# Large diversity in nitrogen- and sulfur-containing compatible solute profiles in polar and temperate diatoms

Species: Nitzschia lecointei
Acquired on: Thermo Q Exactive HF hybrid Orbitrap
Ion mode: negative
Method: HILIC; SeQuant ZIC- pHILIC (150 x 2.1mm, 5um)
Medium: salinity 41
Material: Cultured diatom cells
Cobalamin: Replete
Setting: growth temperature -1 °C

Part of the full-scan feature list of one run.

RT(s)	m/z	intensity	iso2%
556	210.078	6.0e4	-
557	120.056	2.6e5	-
557	213.949	1.3e5	-
557	61.027	1.1e5	-
557	61.036	6.4e4	-
557	119.024	5.5e4	-
557	133.040	5.2e4	-
558	60.869	1.4e5	-
558	143.107	6.3e4	-
558	138.986	5.6e4	-
558	101.060	4.2e4	-
559	227.453	8.1e4	-
559	121.040	6.5e4	-
560	248.925	3.0e5	74
560	227.092	6.6e4	-
561	232.925	7.7e4	-
561	216.942	7.6e4	-
562	112.922	2.0e5	-
562	286.912	9.8e4	-
562	252.919	6.8e4	-
562	60.957	6.8e4	-
562	154.947	5.9e4	-
563	214.945	5.4e5	-
563	60.980	2.0e5	-
563	248.054	1.6e5	-
563	61.004	1.4e5	-
563	61.005	1.0e5	-
563	92.049	4.8e4	-
563	346.872	4.4e4	-
564	146.866	3.9e5	-
564	182.093	5.0e4	-
566	144.869	3.6e5	-
566	148.863	1.7e5	-
566	173.056	7.5e4	-
566	209.934	6.2e4	-
566	220.119	5.5e4	-
566	108.936	3.9e4	-
566	250.049	3.8e4	-
566	60.983	2.5e5	-
566	96.921	1.9e5	-
566	138.030	7.5e4	-
566	217.108	6.7e4	-
566	114.919	6.5e4	-
566	125.945	5.8e4	-
566	184.062	5.5e4	-
566	100.003	4.8e4	-
566	243.100	4.4e4	-
566	106.922	4.3e4	-
566	161.083	4.3e4	-
566	293.176	2.9e4	-
567	96.959	2.5e5	-
567	123.948	7.1e4	-
567	311.169	4.0e4	-
568	105.018	3.9e5	-
568	188.092	3.2e5	-
568	211.973	1.4e5	-
568	260.936	1.0e5	-
568	386.103	9.3e4	-
568	102.055	8.4e4	-
568	132.029	4.7e4	-
568	215.092	4.7e4	-
568	323.023	4.6e4	-
568	210.059	3.5e4	-
569	182.012	2.6e5	-
569	224.959	1.4e5	-
569	226.969	1.3e5	-
569	262.933	1.0e5	-
569	188.100	9.3e4	-
569	216.089	9.0e4	-
569	164.034	7.7e4	-
569	178.858	5.3e4	-
569	255.172	5.2e4	-
569	87.044	4.5e4	-
569	141.001	3.8e4	-
569	223.956	3.5e4	-
570	80.916	3.7e5	-
570	78.918	3.3e5	-
570	74.939	2.8e5	-
570	224.972	2.6e5	-
570	237.125	2.6e5	-
570	159.067	2.2e5	-
570	66.009	2.2e5	-
570	122.035	2.1e5	-
570	179.034	1.5e5	-
570	357.016	1.4e5	-
570	177.078	9.9e4	-
570	103.998	8.6e4	-
570	160.062	7.9e4	-
570	127.076	7.6e4	-
570	164.046	6.7e4	-
570	152.029	6.5e4	-
570	152.046	6.4e4	-
570	210.078	6.2e4	-
570	88.039	5.9e4	-
570	228.089	5.6e4	-
570	203.093	5.3e4	-
570	113.035	4.4e4	-
570	88.987	4.2e4	-
570	111.055	4.1e4	-
570	193.073	3.9e4	-
570	217.072	3.4e4	-
570	100.970	3.1e4	-
570	121.099	2.7e4	-
571	110.925	2.9e5	-
571	223.074	7.6e4	-
571	169.097	6.9e4	-
571	171.029	4.5e4	-
571	256.060	4.2e4	-
571	148.062	3.3e4	-
572	149.045	5.5e5	-
572	150.032	1.3e5	-
572	119.034	1.2e5	-
572	198.954	6.8e4	-
572	98.973	5.8e4	-
572	167.052	3.9e4	-
572	112.039	3.5e4	-
572	174.828	3.5e4	-
572	389.556	3.4e4	-
573	310.028	1.1e5	-
573	135.044	7.8e4	-
573	226.039	5.5e4	-
573	137.891	5.0e4	-
574	197.973	9.2e4	-
574	125.096	4.5e4	-
575	164.839	3.8e5	-
575	162.842	3.5e5	-
575	257.939	2.7e5	-
575	142.972	2.3e5	-
575	123.901	2.0e5	-
575	140.975	1.9e5	-
575	381.141	1.8e5	-
575	89.969	1.4e5	-
575	81.952	9.8e4	-
575	97.972	8.9e4	-
575	125.899	6.7e4	-
575	156.056	5.1e4	-
575	108.919	4.4e4	-
575	233.155	4.2e4	-
575	87.971	1.9e5	-
575	195.976	1.8e5	-
575	193.979	1.3e5	-
575	144.969	9.1e4	-
575	111.926	4.4e4	-
576	184.007	4.1e5	-
576	180.066	1.2e5	-
577	131.889	3.6e5	-
577	61.001	2.3e5	-
577	189.994	1.7e5	-
577	60.979	1.4e5	-
577	89.013	7.3e4	-
577	153.876	4.6e4	-
578	60.983	3.2e5	-
578	112.985	1.7e5	-
579	157.036	4.1e5	-
579	155.014	2.9e5	-
579	168.009	2.3e5	-
579	153.526	1.8e5	-
579	154.511	1.7e5	-
579	60.869	1.5e5	-
579	211.001	1.2e5	-
579	114.030	4.2e4	-
581	136.862	6.7e5	-
581	80.916	6.1e5	-
581	78.918	3.9e5	-
581	232.925	2.0e5	-
581	126.903	1.4e5	-
581	81.952	1.4e5	-
581	190.073	1.3e5	-
581	119.024	1.2e5	-
581	140.046	7.5e4	-
581	164.027	7.5e4	-
581	251.935	6.5e4	-
581	205.073	6.3e4	-
581	138.019	6.1e4	-
582	61.001	4.2e5	-
582	217.030	1.4e5	-
582	209.934	8.0e4	-
583	168.012	2.3e5	-
583	154.053	1.9e5	-
583	226.956	1.1e5	-
583	166.043	8.0e4	-
583	215.092	5.4e4	-
583	130.040	4.3e5	-
583	211.977	4.1e5	-
583	121.051	4.0e5	-
583	215.033	4.0e5	-
583	157.051	3.6e5	-
583	65.013	3.5e5	-
583	159.067	3.5e5	-
583	133.051	3.5e5	-
583	103.003	3.1e5	-
583	68.013	3.0e5	-
583	122.035	2.9e5	-
583	107.024	2.6e5	-
583	147.067	2.6e5	-
583	335.034	2.5e5	-
583	247.941	2.3e5	-
583	286.912	2.0e5	-
583	124.051	1.9e5	-
583	213.973	1.8e5	-
